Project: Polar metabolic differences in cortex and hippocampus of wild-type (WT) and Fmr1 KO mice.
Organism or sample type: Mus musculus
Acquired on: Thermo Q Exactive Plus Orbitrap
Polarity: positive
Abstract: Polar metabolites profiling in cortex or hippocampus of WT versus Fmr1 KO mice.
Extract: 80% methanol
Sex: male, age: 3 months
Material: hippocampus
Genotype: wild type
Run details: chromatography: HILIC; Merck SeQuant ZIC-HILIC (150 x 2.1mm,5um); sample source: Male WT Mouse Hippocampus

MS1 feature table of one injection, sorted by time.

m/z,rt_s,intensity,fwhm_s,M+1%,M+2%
921.498,151,5.8e4,13,-,-
183.113,151,5.4e4,15,-,-
156.077,151,4.7e4,10,-,-
191.164,151,3.7e4,12,-,-
354.409,152,6.7e5,66,-,-
124.076,152,1.4e5,33,-,-
154.086,152,1.2e5,49,-,-
389.185,152,4.6e4,17,-,-
223.096,152,4.2e4,20,-,-
100.076,153,3.0e5,30,-,-
122.081,153,2.4e5,41,-,-
243.088,153,1.4e5,23,-,-
152.100,153,1.4e5,26,-,-
124.087,153,1.0e5,33,-,-
286.958,153,8.9e4,25,-,-
114.055,153,6.9e4,43,-,-
132.077,153,6.0e4,12,-,-
174.076,153,5.5e4,17,-,-
918.985,153,4.4e4,10,-,-
98.097,155,7.3e4,39,-,-
282.315,155,6.5e4,32,-,-
174.058,155,5.5e4,25,-,-
217.107,155,4.8e4,6,-,-
86.006,155,4.0e4,13,-,-
212.087,156,1.3e5,32,-,-
143.081,156,9.9e4,30,-,-
146.081,156,8.7e4,33,-,-
326.207,156,6.4e4,43,-,-
168.123,158,2.1e5,26,-,-
255.065,158,8.8e4,17,-,-
910.987,158,5.1e4,12,-,-
194.085,159,5.2e5,43,-,-
103.956,159,5.1e5,4,-,-
449.348,159,5.0e5,6,-,-
168.069,159,4.0e5,6,-,-
558.560,159,3.5e5,6,-,-
262.253,159,3.0e5,7,-,-
528.514,159,3.0e5,6,-,-
105.954,159,2.7e5,7,-,-
188.128,159,1.6e5,35,-,-
110.060,159,1.6e5,32,-,-
176.038,159,1.2e5,25,-,-
127.123,159,1.0e5,13,-,-
126.091,159,1.0e5,39,-,-
132.066,159,9.7e4,23,-,-
383.217,159,9.2e4,65,-,-
134.060,159,9.1e4,25,-,-
181.072,159,8.9e4,16,-,-
121.966,159,8.8e4,17,-,-
174.022,159,7.9e4,19,-,-
298.274,159,7.8e4,16,-,-
172.169,159,7.4e4,41,-,-
198.112,159,6.6e4,28,-,-
300.353,159,5.6e4,16,-,-
187.107,159,5.4e4,16,-,-
167.082,159,5.0e4,13,-,-
150.091,159,4.8e4,7,-,-
373.322,161,7.3e4,38,-,-
262.103,161,6.1e4,13,-,-
81.034,161,6.0e4,16,-,-
118.069,161,4.9e4,15,-,-
192.069,162,2.1e5,28,-,-
73.077,162,1.8e5,12,-,-
204.069,162,1.1e5,58,-,-
111.056,162,9.6e4,38,-,-
101.108,162,9.0e4,16,-,-
85.076,162,8.9e4,28,-,-
112.051,162,7.4e4,22,-,-
400.244,162,6.4e4,41,-,-
132.089,162,6.2e4,29,-,-
339.141,162,5.7e4,14,-,-
237.196,164,9.3e4,49,-,-
150.058,164,8.7e4,35,-,-
171.101,164,6.6e4,29,-,-
431.167,164,6.6e4,28,-,-
181.122,164,5.0e4,13,-,-
119.086,165,3.2e5,6,-,-
131.082,165,2.0e5,23,-,-
98.060,165,1.0e5,48,-,-
129.066,165,4.4e4,14,-,-
183.185,167,6.4e5,9,-,-
528.513,167,5.5e5,7,-,-
262.253,167,3.4e5,6,-,-
576.570,167,2.6e5,7,-,-
710.591,167,2.4e5,6,-,-
546.524,167,2.1e5,7,-,-
169.133,167,2.0e5,41,-,-
213.138,167,1.9e5,12,-,-
152.071,167,1.7e5,42,-,-
125.107,167,1.7e5,7,-,-
94.066,167,1.7e5,30,-,-
127.039,167,1.4e5,16,-,-
150.055,167,1.4e5,7,-,-
254.248,167,1.4e5,17,-,-
313.175,167,1.2e5,51,-,-
176.020,167,9.8e4,10,-,-
279.101,167,7.8e4,16,-,-
923.484,167,7.4e4,36,-,-
216.123,167,6.8e4,43,-,-
122.097,167,5.4e4,13,-,-
279.093,168,6.2e5,23,-,-
143.118,168,1.8e5,26,-,-
148.042,168,1.5e5,10,-,-
368.424,168,1.4e5,16,-,-
81.045,168,1.1e5,48,-,-
131.118,168,1.1e5,38,-,-
117.102,168,9.6e4,38,-,-
172.112,169,5.2e5,7,-,-
159.100,169,4.9e5,7,-,-
153.139,169,1.5e5,10,-,-
131.064,169,1.5e5,13,-,-
157.170,169,1.3e5,20,-,-
99.092,169,1.3e5,24,-,-
89.071,169,1.1e5,33,-,-
116.107,169,9.1e4,36,-,-
332.331,169,7.8e4,17,-,-
327.381,171,1.1e5,42,-,-
241.154,172,1.3e5,49,-,-
202.107,172,1.3e5,35,-,-
280.162,174,8.5e4,9,-,-
123.064,175,7.0e5,26,-,-
119.086,175,3.5e5,9,-,-
79.042,175,3.2e5,23,-,-
193.134,175,1.7e5,49,-,-
120.102,175,1.1e5,26,-,-
123.045,177,7.7e5,24,-,-
123.012,177,5.2e5,26,-,-
264.268,177,4.7e5,9,-,-
123.067,177,4.1e5,19,-,-
355.412,177,2.7e5,55,-,-
114.128,177,1.5e5,16,-,-
87.092,177,1.3e5,10,-,-
259.165,177,9.4e4,26,-,-
123.048,178,7.6e5,16,-,-
123.071,178,5.1e5,10,-,-
607.336,178,2.3e5,20,-,-
168.065,178,2.2e5,14,-,-
112.087,178,1.0e5,48,-,-
79.022,179,3.9e5,22,-,-
202.180,181,6.1e5,26,-,-
123.101,181,5.3e5,16,-,-
119.086,181,3.8e5,14,-,-
78.034,181,3.7e5,23,-,-
106.029,181,1.8e5,10,-,-
133.079,181,1.6e5,32,-,-
119.060,182,6.6e5,24,-,-
154.050,182,1.9e5,30,-,-
428.275,184,9.2e4,11,-,-
198.112,184,9.0e4,24,-,-
105.045,185,2.8e5,19,-,-
271.143,185,2.5e5,30,-,-
207.185,185,1.4e5,26,-,-
113.060,185,1.2e5,27,-,-
123.066,187,7.7e5,16,-,-
312.362,187,7.7e5,91,26,-
130.086,187,6.6e5,30,-,-
159.113,187,2.6e5,145,-,-
286.338,187,1.6e5,29,-,-
192.138,187,1.6e5,61,-,-
202.144,187,1.4e5,27,-,-
164.082,187,9.0e4,11,-,-
393.285,188,8.6e4,13,-,-
92.037,189,5.0e5,285,-,-
167.093,189,2.5e5,22,-,-
628.537,189,1.3e5,56,-,-
110.072,191,1.5e5,39,-,-
125.071,191,1.4e5,45,-,-
95.086,191,1.0e5,117,-,-
159.157,191,1.0e5,9,-,-
170.092,192,5.5e5,22,-,-
144.065,192,3.6e5,71,-,-
659.239,192,1.3e5,38,-,-
153.091,192,1.2e5,10,-,-
267.134,192,5.5e4,10,-,-
188.092,194,2.9e5,25,-,-
97.040,194,1.4e5,19,-,-
275.095,194,1.3e5,56,-,-
154.086,194,1.1e5,36,-,-
213.123,194,9.7e4,10,-,-
904.588,194,9.2e4,7,-,-
143.081,194,8.3e4,30,-,-
316.284,194,8.0e4,52,-,-
81.070,194,8.0e4,38,-,-
228.123,194,7.6e4,48,-,-
176.092,194,6.1e4,17,-,-
184.073,194,5.6e4,17,-,-
368.388,194,5.4e4,13,-,-
458.195,194,4.5e4,26,-,-
168.069,195,3.6e5,6,-,-
558.560,195,3.3e5,10,-,-
103.956,195,3.3e5,7,-,-
205.064,195,2.8e5,25,-,-
528.513,195,2.7e5,10,-,-
262.252,195,1.9e5,12,-,-
105.954,195,1.6e5,6,-,-
152.070,195,1.6e5,16,-,-
186.076,195,1.4e5,12,-,-
112.076,195,1.4e5,66,-,-
193.108,195,1.3e5,20,-,-
156.042,195,1.2e5,23,-,-
204.087,195,1.2e5,33,-,-
120.081,195,1.2e5,29,-,-
98.060,195,1.1e5,33,-,-
127.123,195,9.8e4,9,-,-
172.133,195,9.6e4,33,-,-
199.108,195,9.5e4,14,-,-
708.510,195,8.7e4,36,-,-
760.583,195,8.4e4,56,-,-
113.071,195,8.0e4,76,-,-
240.232,195,7.4e4,14,-,-
85.011,195,7.1e4,25,-,-
119.086,197,4.1e5,10,-,-
148.097,197,2.3e5,26,-,-
128.071,197,1.5e5,27,-,-
161.096,197,9.3e4,52,-,-
368.424,197,9.1e4,38,-,-
338.341,197,8.7e4,35,-,-
728.601,197,8.6e4,26,-,-
531.350,197,7.7e4,55,-,-
120.066,197,7.6e4,16,-,-
599.502,197,6.9e4,36,-,-
774.445,197,6.8e4,10,-,-
97.065,197,6.7e4,36,-,-
102.038,197,5.4e4,16,-,-
788.541,197,4.9e4,27,-,-
148.043,198,7.0e5,13,-,-
203.139,198,3.2e5,75,-,-
161.092,198,2.6e5,26,-,-
142.123,198,1.6e5,26,-,-
339.141,198,1.2e5,19,-,-
212.084,198,1.0e5,14,-,-
134.071,198,7.8e4,13,-,-
217.107,198,7.4e4,43,-,-
127.087,198,6.2e4,32,-,-
178.035,198,6.2e4,9,-,-
246.097,198,6.1e4,12,-,-
149.096,198,5.6e4,9,-,-
130.123,198,5.3e4,9,-,-
128.954,198,5.3e4,19,-,-
150.038,200,5.2e4,16,-,-
282.315,200,5.2e4,27,-,-
223.108,201,9.7e4,25,-,-
131.016,201,4.8e4,13,-,-
170.117,202,3.2e5,29,-,-
294.145,202,2.0e5,33,-,-
257.303,202,1.8e5,74,-,-
188.128,202,1.4e5,29,-,-
133.101,202,1.1e5,111,-,-
920.996,202,8.5e4,55,-,-
109.101,202,8.4e4,58,-,-
133.061,202,7.5e4,26,-,-
933.505,202,5.4e4,13,-,-
163.075,202,5.3e4,42,-,-
137.071,202,4.2e4,9,-,-
146.980,204,7.2e5,4,-,-
250.051,204,3.2e5,35,-,-
115.050,204,1.0e5,16,-,-
109.076,204,7.8e4,27,-,-
286.176,204,7.7e4,26,-,-
306.111,204,7.5e4,46,-,-
434.195,204,7.5e4,23,-,-
140.126,204,6.1e4,16,-,-
188.107,204,6.0e4,14,-,-
129.066,204,5.9e4,27,-,-
680.479,204,5.3e4,10,-,-
333.147,204,4.8e4,20,-,-
95.050,204,4.5e4,9,-,-
198.185,204,3.9e4,12,-,-
148.133,204,3.6e4,9,-,-
103.956,205,4.1e5,10,-,-
105.954,205,2.4e5,9,-,-
123.052,205,1.4e5,16,-,-
124.112,205,1.0e5,27,-,-
256.263,205,9.3e4,46,-,-
316.186,205,5.9e4,20,-,-
199.169,205,5.2e4,33,-,-
216.123,205,4.8e4,13,-,-
949.331,205,4.6e4,19,-,-
182.081,205,3.8e4,13,-,-
126.091,207,9.5e4,19,-,-
383.217,207,8.8e4,59,-,-
212.105,207,8.5e4,14,-,-
120.056,207,5.9e4,19,-,-
184.097,207,5.4e4,13,-,-
185.111,208,7.0e5,13,-,-
72.081,208,3.8e5,45,-,-
147.076,208,3.3e5,26,-,-
278.038,208,1.9e5,12,-,-
790.557,208,9.0e4,36,-,-
280.036,208,9.0e4,9,-,-
140.082,208,8.4e4,16,-,-
213.138,208,8.0e4,29,-,-
159.075,208,7.6e4,23,-,-
369.084,208,6.2e4,9,-,-
166.123,208,5.4e4,13,-,-
73.026,208,4.9e4,35,-,-
99.056,208,4.9e4,20,-,-
186.185,208,4.1e4,10,-,-
276.195,210,3.9e5,135,20,-
224.914,210,2.5e5,12,-,-
176.038,210,2.3e5,27,-,-
73.077,210,2.1e5,13,-,-
226.913,210,2.1e5,9,-,-
87.056,210,1.5e5,17,-,-
382.041,210,1.3e5,6,-,-
252.109,210,1.2e5,29,-,-
212.085,210,8.8e4,33,-,-
126.066,210,7.3e4,32,-,-
101.108,210,6.9e4,19,-,-
151.087,210,6.7e4,12,-,-
281.149,210,6.4e4,20,-,-
229.170,210,6.1e4,19,-,-
141.091,210,5.8e4,27,-,-
130.065,210,5.6e4,13,-,-
214.216,210,4.6e4,10,-,-
106.087,211,5.7e5,14,-,-
233.150,211,2.0e5,32,-,-
110.060,211,1.4e5,49,-,-
191.085,211,1.2e5,7,-,-
449.348,211,9.4e4,33,-,-
423.130,211,8.8e4,9,-,-
200.143,211,7.3e4,17,-,-
201.123,211,6.1e4,12,-,-
934.007,211,4.9e4,14,-,-
87.100,211,4.6e4,16,-,-
234.185,211,4.0e4,9,-,-
102.055,213,1.3e5,42,-,-
326.207,213,8.0e4,46,-,-
405.162,213,7.8e4,33,-,-
83.086,213,6.6e4,61,-,-
115.095,213,6.3e4,43,-,-
187.144,213,4.9e4,16,-,-
152.057,213,3.6e4,12,-,-
369.151,214,2.3e5,26,-,-
377.145,214,1.7e5,27,-,-
232.169,214,8.2e4,52,-,-
229.118,214,6.3e4,17,-,-
890.653,214,4.4e4,10,-,-
215.139,214,4.1e4,14,-,-
106.087,216,5.5e5,10,-,-
155.047,216,5.4e5,105,-,-
119.086,216,4.0e5,16,-,-
234.133,216,2.9e5,43,-,-
189.123,216,2.6e5,59,-,-
240.142,216,1.2e5,45,-,-
135.085,216,6.1e4,29,-,-
286.103,216,5.7e4,22,-,-
147.080,216,5.5e4,17,-,-
180.067,216,4.6e4,10,-,-
113.035,217,3.6e5,27,-,-
142.086,217,2.1e5,43,-,-
154.123,217,2.1e5,29,-,-
154.061,217,1.8e5,27,-,-
121.029,217,1.5e5,59,-,-
171.146,217,1.2e5,7,-,-
178.119,217,9.1e4,13,-,-
212.087,217,8.6e4,20,-,-
253.118,217,7.8e4,33,-,-
193.122,217,6.5e4,27,-,-
128.143,217,4.5e4,19,-,-
81.034,218,1.0e5,23,-,-
99.044,218,7.0e4,39,-,-
172.146,218,6.7e4,45,-,-
117.055,218,5.9e4,17,-,-
261.144,220,5.7e4,26,-,-
210.112,220,4.5e4,14,-,-
193.133,221,1.6e5,61,-,-
258.242,221,9.4e4,42,-,-
130.123,221,7.8e4,16,-,-
138.128,221,7.7e4,9,-,-
185.092,221,6.7e4,32,-,-
111.117,221,4.4e4,17,-,-
120.089,221,4.1e4,26,-,-
232.166,223,1.1e5,14,-,-
171.100,223,8.7e4,122,-,-
156.042,223,5.6e4,7,-,-
93.045,223,5.6e4,12,-,-
169.086,223,4.6e4,38,-,-
230.248,224,7.8e5,48,-,-
121.040,224,5.4e5,20,-,-
72.081,224,3.2e5,16,-,-
240.102,224,2.7e5,22,-,-
233.151,224,1.2e5,16,-,-
180.102,224,6.1e4,33,-,-
82.066,224,6.0e4,30,-,-
774.445,224,5.2e4,22,-,-
887.561,224,4.4e4,10,-,-
118.123,226,2.3e5,40,-,-
313.175,226,1.1e5,62,-,-
204.123,226,1.1e5,53,-,-
151.061,227,2.7e5,36,-,-
272.078,227,1.6e5,39,-,-
232.142,227,1.3e5,33,-,-
173.081,227,1.2e5,26,-,-
183.101,227,7.2e4,51,-,-
198.185,227,6.6e4,16,-,-
231.098,227,6.5e4,29,-,-
139.075,227,6.5e4,40,-,-
197.128,227,4.4e4,9,-,-
119.086,228,4.5e5,13,-,-
